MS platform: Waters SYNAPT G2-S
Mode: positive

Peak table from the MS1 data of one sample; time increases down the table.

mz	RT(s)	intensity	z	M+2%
192.139	1313	1.6e2	-	-
420.970	1314	2.9e2	-	-
355.069	1314	2.0e2	-	-
659.478	1314	1.3e2	-	-
612.181	1315	2.6e2	-	-
224.025	1315	2.4e2	-	-
399.976	1315	2.1e2	-	-
761.208	1315	2.0e2	-	-
143.039	1315	1.7e2	-	-
687.190	1316	2.6e2	-	-
286.311	1316	1.6e2	-	-
593.438	1316	1.4e2	-	-
366.407	1316	1.3e2	-	-
400.970	1317	1.5e2	-	-
460.477	1317	1.4e2	-	-
231.124	1317	1.4e2	-	-
404.987	1318	2.6e2	-	-
148.086	1318	2.0e2	-	-
155.975	1318	1.8e2	-	-
262.980	1319	4.7e2	-	-
217.104	1319	4.6e2	-	-
480.976	1319	2.8e2	-	-
753.233	1319	2.3e2	-	-
100.971	1319	2.0e2	-	-
762.215	1320	2.5e2	-	-
257.962	1320	1.6e2	-	-
225.028	1320	1.5e2	-	-
228.008	1321	2.1e2	-	-
802.244	1321	1.9e2	-	-
100.024	1321	1.8e2	-	-
368.424	1321	1.7e2	-	-
388.392	1322	3.7e2	-	-
287.037	1322	3.3e2	-	-
258.995	1322	2.7e2	-	-
301.020	1322	2.7e2	-	-
280.094	1322	1.9e2	-	-
280.979	1322	1.8e2	-	-
731.131	1322	1.7e2	-	-
244.981	1322	1.6e2	-	-
359.237	1324	4.5e2	-	-
375.212	1324	2.4e2	-	-
614.480	1324	2.2e2	-	-
348.324	1324	2.1e2	-	-
515.524	1324	1.8e2	-	-
157.133	1324	1.5e2	-	-
835.232	1325	3.4e2	-	-
226.180	1326	2.7e2	-	-
174.089	1326	1.8e2	-	-
126.999	1327	1.6e2	-	-
398.977	1328	4.2e2	-	-
273.165	1328	1.7e2	-	-
161.041	1328	1.4e2	-	-
327.380	1328	1.4e2	-	-
834.225	1329	2.8e2	-	-
101.950	1329	1.7e2	-	-
172.944	1329	1.4e2	-	-
363.372	1329	1.3e2	-	-
209.174	1330	1.7e2	-	-
189.113	1330	1.7e2	-	-
244.020	1330	1.4e2	-	-
799.244	1331	4.3e2	-	-
611.180	1331	3.5e2	-	-
287.038	1332	3.6e2	1	-
832.250	1332	3.1e2	-	-
125.019	1332	2.8e2	-	-
413.263	1332	2.3e2	-	-
324.991	1332	1.6e2	-	-
242.994	1332	1.5e2	-	-
261.130	1332	1.4e2	-	-
242.284	1333	2.1e2	-	-
360.955	1333	1.7e2	-	-
225.023	1333	1.7e2	-	-
715.155	1333	1.4e2	-	-
212.237	1334	4.5e2	-	-
835.246	1334	2.1e2	-	-
341.015	1334	1.3e2	-	-
687.195	1335	3.5e2	1	-
686.187	1335	2.9e2	-	-
801.252	1336	2.6e2	-	-
226.022	1336	1.8e2	-	-
217.101	1337	1.8e2	-	-
143.038	1338	4.5e2	-	-
102.009	1338	2.0e2	-	-
160.045	1338	1.5e2	-	-
301.018	1340	4.0e2	-	-
834.244	1340	3.7e2	-	-
833.229	1340	3.5e2	-	-
721.504	1340	1.6e2	-	-
173.078	1340	1.3e2	-	-
800.240	1341	3.3e2	-	-
399.248	1341	2.8e2	-	-
615.451	1341	1.8e2	-	-
663.456	1341	1.5e2	-	-
711.202	1342	4.1e2	-	-
480.977	1342	2.1e2	-	-
413.266	1342	2.0e2	-	-
174.090	1342	1.9e2	-	-
801.241	1343	4.2e2	-	-
382.996	1343	3.6e2	-	-
278.949	1343	2.0e2	-	-
